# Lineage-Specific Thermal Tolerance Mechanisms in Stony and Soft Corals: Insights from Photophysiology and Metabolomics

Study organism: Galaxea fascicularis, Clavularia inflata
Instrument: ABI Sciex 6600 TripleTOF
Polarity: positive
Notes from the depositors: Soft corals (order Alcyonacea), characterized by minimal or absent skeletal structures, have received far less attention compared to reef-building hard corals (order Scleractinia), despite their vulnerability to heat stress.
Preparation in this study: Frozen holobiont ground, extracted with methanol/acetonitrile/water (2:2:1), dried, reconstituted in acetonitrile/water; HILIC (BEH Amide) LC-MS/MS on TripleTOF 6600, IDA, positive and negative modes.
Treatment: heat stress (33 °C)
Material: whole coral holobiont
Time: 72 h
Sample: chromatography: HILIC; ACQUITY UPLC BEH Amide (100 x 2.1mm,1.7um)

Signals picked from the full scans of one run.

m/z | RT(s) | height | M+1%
321.279 | 56 | 6.9e6 | 25
251.201 | 56 | 4.5e6 | 20
516.426 | 56 | 4.2e6 | 31
441.227 | 56 | 2.6e6 | -
174.987 | 56 | 2.6e6 | -
293.284 | 56 | 2.0e6 | -
407.263 | 56 | 1.3e6 | -
425.339 | 56 | 1.2e6 | -
191.154 | 56 | 1.2e6 | -
369.264 | 57 | 6.2e6 | 23
579.188 | 57 | 1.6e6 | -
162.969 | 57 | 1.1e6 | -
283.085 | 57 | 8.8e5 | -
568.382 | 57 | 3.8e6 | -
395.145 | 57 | 2.4e6 | -
502.410 | 57 | 2.1e6 | -
560.416 | 57 | 1.9e6 | -
640.440 | 57 | 1.7e6 | -
618.458 | 57 | 1.6e6 | -
551.373 | 57 | 1.1e6 | -
954.681 | 57 | 8.1e5 | -
148.087 | 58 | 3.8e6 | -
488.395 | 58 | 3.2e6 | 27
97.040 | 58 | 3.0e6 | -
139.098 | 58 | 2.8e6 | -
956.555 | 58 | 1.7e6 | 52
561.417 | 58 | 1.5e6 | -
151.087 | 58 | 1.4e6 | -
626.424 | 58 | 1.3e6 | -
191.000 | 58 | 1.1e6 | -
621.416 | 58 | 1.1e6 | -
179.107 | 58 | 9.2e5 | -
429.373 | 59 | 4.6e6 | 28
428.365 | 59 | 2.7e6 | -
90.055 | 59 | 1.2e6 | -
604.443 | 59 | 1.1e6 | -
137.096 | 59 | 1.1e6 | -
317.248 | 59 | 9.8e5 | -
168.066 | 59 | 1.3e7 | 9
590.427 | 59 | 1.1e7 | 38
100.076 | 59 | 4.5e6 | -
228.087 | 59 | 3.1e6 | -
108.045 | 59 | 2.0e6 | -
210.076 | 59 | 1.7e6 | -
304.235 | 59 | 9.6e5 | -
160.971 | 59 | 9.0e5 | -
109.029 | 59 | 8.5e5 | -
612.409 | 60 | 1.1e7 | 34
353.269 | 60 | 1.1e7 | 23
569.384 | 60 | 2.4e6 | 35
176.985 | 60 | 2.3e6 | -
406.353 | 60 | 1.4e6 | -
628.383 | 60 | 1.4e6 | -
598.395 | 60 | 1.0e6 | -
127.058 | 60 | 1.0e6 | -
130.086 | 60 | 9.5e5 | -
290.069 | 60 | 9.2e5 | -
546.400 | 61 | 1.2e7 | 32
388.241 | 61 | 1.7e6 | -
337.238 | 61 | 1.3e6 | -
213.087 | 61 | 1.1e6 | -
445.335 | 61 | 1.1e6 | -
249.149 | 61 | 9.4e5 | -
944.578 | 61 | 8.0e5 | -
341.232 | 61 | 9.9e5 | -
576.411 | 61 | 9.5e5 | -
189.088 | 61 | 8.7e5 | -
785.631 | 61 | 8.4e5 | -
98.079 | 61 | 8.4e5 | -
79.021 | 62 | 2.4e6 | -
275.237 | 62 | 1.2e6 | -
191.129 | 63 | 1.3e6 | -
293.247 | 63 | 1.2e6 | -
381.130 | 63 | 1.0e6 | -
181.053 | 63 | 9.0e5 | -
177.077 | 63 | 8.2e5 | -
605.571 | 63 | 1.8e6 | -
89.071 | 63 | 1.6e6 | -
316.227 | 63 | 9.5e5 | -
120.081 | 63 | 8.5e5 | -
274.294 | 63 | 8.4e5 | -
766.619 | 64 | 1.1e7 | 54
253.145 | 64 | 4.4e6 | -
356.352 | 64 | 1.1e7 | 22
317.211 | 64 | 1.1e7 | 20
137.071 | 64 | 7.8e6 | -
752.604 | 64 | 3.1e6 | 46
351.217 | 65 | 7.7e6 | 22
333.206 | 65 | 6.0e6 | 26
451.234 | 65 | 5.2e6 | 23
604.566 | 65 | 4.0e6 | -
125.071 | 65 | 3.1e6 | -
586.556 | 65 | 2.6e6 | 48
150.103 | 65 | 2.4e6 | -
433.223 | 65 | 1.9e6 | -
373.199 | 65 | 1.7e6 | -
126.066 | 65 | 1.7e6 | -
254.153 | 65 | 1.5e6 | -
510.380 | 65 | 1.1e6 | -
434.254 | 65 | 1.0e6 | -
